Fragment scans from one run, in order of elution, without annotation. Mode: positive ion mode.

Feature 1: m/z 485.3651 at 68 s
peaks <- data.frame(mass_to_charge = c(184.1780, 302.1967, 303.2001, 303.8259, 363.2949, 398.8614, 434.2933, 455.8078),
  rel_int = c(49.2, 100.0, 42.6, 50.8, 62.3, 64.0, 62.3, 64.0))

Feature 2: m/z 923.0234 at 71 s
peaks <- data.frame(mass_to_charge = c(247.9366, 250.9139, 268.9268, 319.9406, 321.9278, 339.9312, 341.9380, 411.9330, 431.9434, 433.9334, 441.9981, 453.9528, 515.9698, 543.9814, 563.9726, 565.9630, 566.9734, 586.9442, 608.7070, 657.9769, 675.9479, 677.9667, 678.9661, 757.7751, 789.9908, 790.9775, 807.9962, 923.0143),
  rel_int = c(10.2, 10.5, 14.3, 21.1, 40.5, 16.7, 18.0, 11.6, 25.5, 24.5, 9.9, 48.0, 19.1, 15.6, 20.1, 39.1, 24.8, 10.5, 14.0, 14.6, 12.9, 52.1, 19.1, 16.3, 92.5, 32.3, 24.5, 100.0))

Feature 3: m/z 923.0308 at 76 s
peaks <- data.frame(mass_to_charge = c(256.9745, 291.9584, 299.9160, 319.9336, 321.9370, 431.9571, 433.9512, 453.9454, 454.9437, 543.9755, 545.9536, 563.9577, 565.9633, 627.9974, 655.9818, 657.9702, 676.0157, 677.9684, 678.9704, 769.9754, 789.9896, 791.0033, 792.0044, 808.0037, 892.4263),
  rel_int = c(10.8, 10.1, 16.2, 17.3, 17.0, 11.5, 32.9, 15.5, 19.1, 11.5, 27.1, 16.2, 37.5, 14.1, 17.3, 36.4, 13.7, 61.7, 15.5, 12.6, 100.0, 33.2, 9.4, 9.0, 16.6))

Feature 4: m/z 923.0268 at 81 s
peaks <- data.frame(mass_to_charge = c(229.9163, 319.9365, 321.9305, 341.9450, 433.9537, 453.9438, 454.9294, 523.9349, 543.9516, 545.9526, 563.9600, 565.9637, 593.9977, 655.9666, 657.9783, 675.9819, 677.9770, 769.9818, 789.9933, 790.9928),
  rel_int = c(10.2, 12.9, 26.6, 8.5, 14.1, 21.2, 11.1, 6.9, 7.9, 17.6, 10.2, 27.0, 8.8, 15.5, 15.7, 10.4, 100.0, 13.6, 83.1, 13.2))

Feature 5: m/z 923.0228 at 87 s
peaks <- data.frame(mass_to_charge = c(238.9538, 250.9128, 299.9365, 309.9706, 317.9402, 320.9160, 321.9274, 337.9325, 341.9402, 342.9194, 350.9774, 431.9446, 433.9369, 453.9559, 454.9363, 472.9532, 479.9350, 520.4866, 543.9547, 545.9507, 563.9577, 565.9672, 677.9746, 678.9649, 679.9719, 789.9977, 790.9836, 923.0158),
  rel_int = c(11.5, 14.2, 6.9, 9.2, 9.2, 13.1, 42.2, 7.3, 8.9, 14.0, 7.3, 18.1, 18.1, 11.2, 14.7, 7.6, 9.4, 10.5, 9.9, 8.3, 9.4, 29.6, 50.0, 28.9, 16.7, 51.6, 9.4, 100.0))

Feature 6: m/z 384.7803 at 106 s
peaks <- data.frame(mass_to_charge = c(123.1191, 145.0507, 165.1241, 184.1710, 193.1395, 194.1502, 202.1087, 204.1110, 228.1306, 234.1789, 245.1561, 284.1857, 285.1845, 286.1826, 302.1996, 303.1982, 304.1965, 314.7161, 315.2160, 324.2175, 327.2207, 331.2292, 334.7272, 335.2299, 335.7285, 336.7656, 346.8746, 367.2677),
  rel_int = c(11.8, 14.4, 10.3, 10.3, 28.1, 9.2, 92.7, 6.4, 7.5, 44.6, 8.4, 45.1, 30.3, 7.9, 23.8, 20.2, 10.1, 20.2, 7.3, 41.6, 9.9, 5.8, 100.0, 35.8, 15.4, 10.1, 9.9, 7.7))

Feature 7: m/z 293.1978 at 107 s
peaks <- data.frame(mass_to_charge = c(123.1185, 128.1086, 145.0511, 162.0797, 184.1741, 193.1406, 194.1434, 202.1100, 203.1088, 204.1143, 228.1262, 284.1894),
  rel_int = c(23.1, 2.8, 34.9, 2.3, 2.0, 41.9, 2.6, 100.0, 5.4, 2.9, 5.6, 4.0))

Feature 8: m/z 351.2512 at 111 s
peaks <- data.frame(mass_to_charge = c(123.1180, 143.0994, 145.0520, 184.1721, 193.1385, 194.1523, 202.1101, 203.1101, 228.1297, 234.1796, 284.1864, 285.1911, 293.1850, 297.7160, 302.1939, 308.9059, 312.7155, 312.9072, 324.2181, 325.2284, 326.0547, 334.7261, 335.2384, 343.2487, 345.2364, 346.2446, 349.1770, 351.2523),
  rel_int = c(24.3, 6.7, 12.5, 11.0, 100.0, 5.8, 88.8, 9.3, 7.3, 12.2, 30.7, 12.5, 5.2, 6.7, 36.9, 6.0, 6.9, 7.3, 23.0, 7.2, 5.7, 17.0, 12.5, 5.4, 25.7, 6.3, 10.9, 7.6))

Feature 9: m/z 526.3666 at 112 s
peaks <- data.frame(mass_to_charge = c(184.1721, 284.1771, 302.2022, 324.2108, 334.7278, 335.2160, 359.2573, 373.4499, 375.7685, 376.1278, 376.2625, 385.2660, 386.2707, 388.8875, 399.8430, 435.2778, 476.3057, 485.2798, 495.8530, 524.3187, 526.3629),
  rel_int = c(8.9, 4.4, 4.5, 4.2, 11.5, 3.8, 4.2, 6.4, 17.8, 5.9, 6.9, 19.4, 7.6, 3.8, 5.9, 6.7, 4.4, 4.4, 4.7, 4.7, 100.0))

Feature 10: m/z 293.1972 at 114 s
peaks <- data.frame(mass_to_charge = c(115.0647, 123.1171, 126.0561, 140.1422, 143.0955, 145.0514, 146.0560, 156.1048, 159.0674, 162.0830, 169.0995, 184.1349, 190.1304, 193.1392, 202.1101, 203.1129, 209.1352, 216.1249, 217.1289, 227.1403, 228.1310, 245.1503, 246.1478, 250.1602, 271.1657, 284.1925, 285.1804, 291.1943),
  rel_int = c(3.4, 25.5, 3.7, 4.4, 70.8, 54.0, 5.5, 9.1, 16.9, 6.7, 6.7, 18.9, 3.3, 4.4, 100.0, 7.4, 4.9, 46.4, 4.6, 13.7, 8.1, 39.1, 5.9, 4.9, 3.2, 8.8, 13.6, 3.3))

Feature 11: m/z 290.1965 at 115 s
peaks <- data.frame(mass_to_charge = c(115.0444, 123.1171, 128.1056, 143.0957, 145.0528, 146.0527, 156.1018, 159.0664, 162.0797, 166.1594, 169.0989, 184.1327, 188.0942, 193.1394, 202.1100, 203.1158, 205.0724, 216.1256, 227.1435, 228.1286, 234.1801, 243.1454, 245.1537, 250.1543, 271.1632, 284.1880, 285.1882),
  rel_int = c(5.7, 29.6, 3.2, 35.0, 43.8, 3.5, 8.7, 9.2, 3.2, 3.7, 6.7, 11.7, 3.3, 10.3, 100.0, 15.8, 2.1, 28.2, 14.3, 6.6, 3.9, 2.1, 20.7, 4.7, 3.0, 13.7, 5.8))

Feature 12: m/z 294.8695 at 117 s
peaks <- data.frame(mass_to_charge = c(115.0401, 123.1181, 124.1207, 128.1087, 140.1392, 143.0946, 145.0491, 156.1025, 159.0682, 160.0682, 162.0777, 165.1155, 176.0972, 184.1592, 193.1414, 194.1446, 202.1103, 203.1128, 216.1254, 217.1255, 227.1393, 228.1266, 234.1956, 245.1495, 246.1513, 250.1725, 284.1872, 285.1771),
  rel_int = c(3.3, 33.2, 4.1, 3.4, 3.5, 27.6, 44.1, 3.7, 17.6, 3.0, 4.5, 4.8, 3.2, 5.5, 23.9, 2.8, 100.0, 15.9, 67.4, 5.9, 7.9, 16.3, 3.3, 8.4, 3.6, 3.9, 11.1, 3.2))

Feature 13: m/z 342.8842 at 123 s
peaks <- data.frame(mass_to_charge = c(123.1152, 143.0948, 145.0506, 156.1012, 159.0662, 165.1172, 186.1150, 193.1413, 202.1091, 203.1053, 205.1353, 215.1140, 216.1232, 224.8992, 228.1280, 237.0269, 245.1534, 258.1658, 273.0863, 279.1309, 285.1876, 302.2019, 303.1964, 322.1816, 324.2178, 341.1855),
  rel_int = c(24.7, 12.4, 36.7, 6.3, 7.9, 6.8, 7.8, 18.7, 100.0, 8.8, 8.1, 6.6, 19.9, 6.5, 7.8, 7.3, 19.5, 9.4, 6.6, 7.1, 11.1, 4.8, 8.8, 5.0, 14.1, 6.0))

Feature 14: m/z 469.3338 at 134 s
peaks <- data.frame(mass_to_charge = c(123.0885, 145.0502, 168.1387, 273.8730, 286.1681, 313.1987, 321.3749, 326.2268, 348.8139, 352.8588, 370.8607, 372.7967, 404.8545),
  rel_int = c(70.9, 70.9, 49.1, 74.5, 72.7, 54.5, 72.7, 76.3, 76.3, 100.0, 45.5, 80.0, 83.6))

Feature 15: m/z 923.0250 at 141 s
peaks <- data.frame(mass_to_charge = c(216.1340, 247.9209, 250.9168, 319.9370, 321.9341, 330.9530, 339.9561, 348.9809, 350.9724, 431.9427, 433.9398, 451.9580, 453.9573, 454.9411, 493.9733, 543.9617, 545.9649, 565.9634, 566.9572, 617.3882, 655.9861, 657.9670, 675.9766, 677.9779, 678.9691, 684.1343, 789.9901, 790.9825),
  rel_int = c(16.1, 12.4, 21.5, 16.9, 27.7, 15.7, 14.0, 23.1, 17.4, 22.3, 40.5, 16.5, 31.0, 15.7, 15.7, 23.1, 44.6, 35.5, 18.6, 17.4, 15.7, 31.8, 11.6, 95.5, 19.8, 16.1, 100.0, 24.0))

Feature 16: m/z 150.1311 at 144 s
peaks <- data.frame(mass_to_charge = c(122.0934, 135.1040, 150.1307),
  rel_int = c(4.3, 35.8, 100.0))

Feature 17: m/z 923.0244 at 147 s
peaks <- data.frame(mass_to_charge = c(216.1245, 229.9120, 284.1859, 319.9339, 321.9319, 330.9603, 342.9262, 350.9776, 362.9382, 411.9455, 431.9454, 433.9412, 453.9474, 545.9546, 565.9583, 657.9600, 658.7150, 675.9825, 677.9811, 678.9061, 681.6186, 789.9824, 790.9996),
  rel_int = c(17.0, 11.4, 14.4, 16.2, 42.8, 17.5, 38.4, 11.4, 17.5, 13.5, 31.9, 14.0, 19.2, 31.4, 45.4, 32.3, 17.0, 12.7, 67.7, 12.7, 17.0, 100.0, 19.2))

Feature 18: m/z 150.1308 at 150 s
peaks <- data.frame(mass_to_charge = c(134.1004, 135.1037, 136.1098, 150.1282),
  rel_int = c(6.6, 42.7, 3.3, 100.0))

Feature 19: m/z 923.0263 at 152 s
peaks <- data.frame(mass_to_charge = c(185.9582, 202.1060, 250.9081, 319.9410, 321.9295, 341.9299, 342.9327, 433.9287, 453.9433, 454.9680, 488.2964, 504.2575, 505.2439, 506.2928, 522.2817, 545.9453, 565.9563, 566.9585, 655.9481, 657.9643, 675.9878, 677.9687, 709.4907, 755.2335, 789.9971, 790.9824, 792.0023, 807.9975),
  rel_int = c(24.0, 21.1, 27.0, 21.5, 25.3, 24.5, 11.4, 17.7, 14.8, 13.5, 21.9, 59.0, 27.0, 13.1, 15.6, 25.7, 76.3, 14.8, 20.7, 17.3, 26.2, 90.3, 17.3, 16.0, 100.0, 24.5, 19.8, 16.0))

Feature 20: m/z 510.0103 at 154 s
peaks <- data.frame(mass_to_charge = c(266.1835, 267.1841, 302.1978, 309.1016, 337.2589, 366.1756, 381.1756, 412.2804, 417.2481, 438.2264, 449.2256, 450.2814, 454.2117, 456.2514, 457.2686, 462.7408, 463.2445, 468.2440, 472.2498, 474.2556, 475.2581, 481.2459, 486.2398, 488.2962, 490.2484, 496.1847, 504.2493, 508.2729),
  rel_int = c(11.4, 6.9, 5.0, 5.6, 7.0, 4.4, 5.5, 13.0, 9.2, 8.6, 4.4, 5.3, 4.2, 44.4, 6.5, 4.4, 11.2, 5.0, 10.1, 100.0, 20.8, 4.1, 5.4, 6.0, 4.5, 4.2, 15.4, 4.5))

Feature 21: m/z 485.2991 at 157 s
peaks <- data.frame(mass_to_charge = c(143.0996, 209.1372, 319.2385, 335.2233, 337.2549, 372.9208, 412.2867, 413.2701, 418.6566, 437.2853, 468.3329, 470.2848),
  rel_int = c(39.0, 27.6, 35.0, 30.9, 58.5, 35.0, 100.0, 57.7, 34.2, 21.9, 40.6, 31.7))

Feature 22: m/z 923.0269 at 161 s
peaks <- data.frame(mass_to_charge = c(248.9197, 250.9150, 285.1864, 299.9312, 319.9359, 339.9391, 411.9649, 431.9405, 433.9442, 434.9279, 451.9517, 453.9575, 523.7214, 525.9667, 545.9720, 563.9772, 565.9615, 566.9562, 657.9645, 677.9807, 678.9873, 745.8922, 789.9925, 791.0043, 841.2731, 920.9825),
  rel_int = c(13.0, 13.0, 8.0, 15.9, 10.0, 23.3, 7.4, 13.3, 10.3, 12.7, 12.4, 13.6, 12.4, 8.9, 9.1, 9.4, 39.5, 11.2, 10.6, 84.1, 19.2, 13.0, 100.0, 10.6, 12.7, 10.0))

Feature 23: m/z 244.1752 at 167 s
peaks <- data.frame(mass_to_charge = c(159.0712, 160.0747, 162.0790, 172.0770, 173.0873, 179.0047, 185.0915, 205.1351, 242.1543),
  rel_int = c(100.0, 19.1, 2.9, 27.9, 8.3, 2.8, 3.1, 4.5, 6.6))

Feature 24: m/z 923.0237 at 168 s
peaks <- data.frame(mass_to_charge = c(248.9192, 250.9094, 299.9305, 319.9458, 321.9296, 329.9721, 341.9299, 350.9669, 433.9387, 441.9890, 453.9370, 454.9733, 480.8015, 545.9586, 565.9559, 626.9471, 657.9742, 658.9509, 675.9664, 677.9721, 678.9786, 735.8622, 769.9895, 789.9825, 790.9907, 807.9869, 918.8215),
  rel_int = c(21.7, 30.0, 30.9, 20.3, 22.7, 16.9, 16.9, 20.3, 37.2, 14.0, 23.7, 14.0, 20.8, 16.9, 36.7, 19.8, 30.0, 17.9, 21.7, 66.7, 25.6, 20.3, 25.1, 100.0, 29.0, 12.6, 24.6))

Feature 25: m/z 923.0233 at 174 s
peaks <- data.frame(mass_to_charge = c(229.9289, 247.9346, 249.9422, 259.9522, 265.9353, 299.9305, 319.9292, 321.9347, 339.9546, 341.9433, 342.9354, 433.9482, 451.9518, 453.9529, 454.9241, 563.9614, 566.9615, 636.9106, 655.9819, 675.9757, 677.9784, 678.9631, 770.0104, 789.9846, 790.9892, 923.0161),
  rel_int = c(17.9, 22.4, 15.1, 14.5, 21.8, 21.8, 31.3, 52.5, 19.6, 22.9, 15.6, 21.2, 15.1, 29.6, 26.8, 20.1, 26.3, 22.4, 25.1, 23.5, 95.0, 26.8, 14.0, 97.8, 27.4, 100.0))

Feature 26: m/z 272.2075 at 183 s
peaks <- data.frame(mass_to_charge = c(159.0711, 160.0730, 172.0774, 173.0840, 184.0777, 185.0850, 186.0919, 270.1883, 270.3173, 272.2039),
  rel_int = c(9.2, 1.0, 4.1, 1.1, 6.0, 5.2, 1.2, 30.0, 4.4, 100.0))

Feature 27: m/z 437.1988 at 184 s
peaks <- data.frame(mass_to_charge = c(147.1230, 200.1086, 202.1117, 245.1811, 302.1950, 303.1257, 313.2118, 325.2229, 334.7419, 343.8206, 345.2448, 385.1821, 435.2779, 437.1964),
  rel_int = c(6.2, 7.2, 17.7, 6.9, 9.4, 5.1, 9.3, 7.0, 6.1, 6.5, 7.7, 4.5, 9.7, 100.0))

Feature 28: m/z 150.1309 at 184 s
peaks <- data.frame(mass_to_charge = c(120.0825, 134.0996, 135.1049, 136.1059, 150.1293),
  rel_int = c(3.6, 11.8, 56.1, 4.3, 100.0))

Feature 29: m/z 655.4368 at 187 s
peaks <- data.frame(mass_to_charge = c(296.9028, 323.2339, 334.7392, 337.1057, 338.1080, 339.1078, 359.7446, 428.4558, 503.6833, 525.0402, 535.3644),
  rel_int = c(4.1, 2.6, 4.0, 100.0, 70.8, 10.8, 3.9, 4.1, 3.9, 3.8, 3.0))

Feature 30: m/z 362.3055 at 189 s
peaks <- data.frame(mass_to_charge = c(123.1192, 124.1204, 140.1483, 145.0503, 202.1077, 234.1840, 246.1341, 263.1296, 277.8539, 283.2646, 284.2657, 286.2682, 300.2910, 301.1729, 302.2006, 303.1991, 311.3014, 313.8974, 317.1431, 326.7649, 335.1566, 336.1590, 340.3230, 341.3253, 342.3290, 348.2904, 348.7704, 353.1628),
  rel_int = c(10.5, 5.1, 3.3, 3.2, 5.9, 4.9, 4.5, 2.7, 3.5, 80.4, 18.5, 3.3, 7.9, 6.6, 41.3, 12.0, 8.2, 3.4, 11.5, 3.6, 13.5, 4.0, 100.0, 30.9, 3.8, 3.3, 2.8, 19.0))

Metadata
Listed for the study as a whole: unidentified soil organisms, unidentified plant colonizing microorganisms
Mass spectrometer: micrOTOF-Q II
Preparation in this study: Swabs soaked in ethyl acetate used to sample plant surfaces and soil; extracts analysed by LC-MS on a micrOTOF-Q II.
Sample: material: leaf swab; extract: ethyl acetate
Study: Tomato Plant 3D Swabs with controls
Accession: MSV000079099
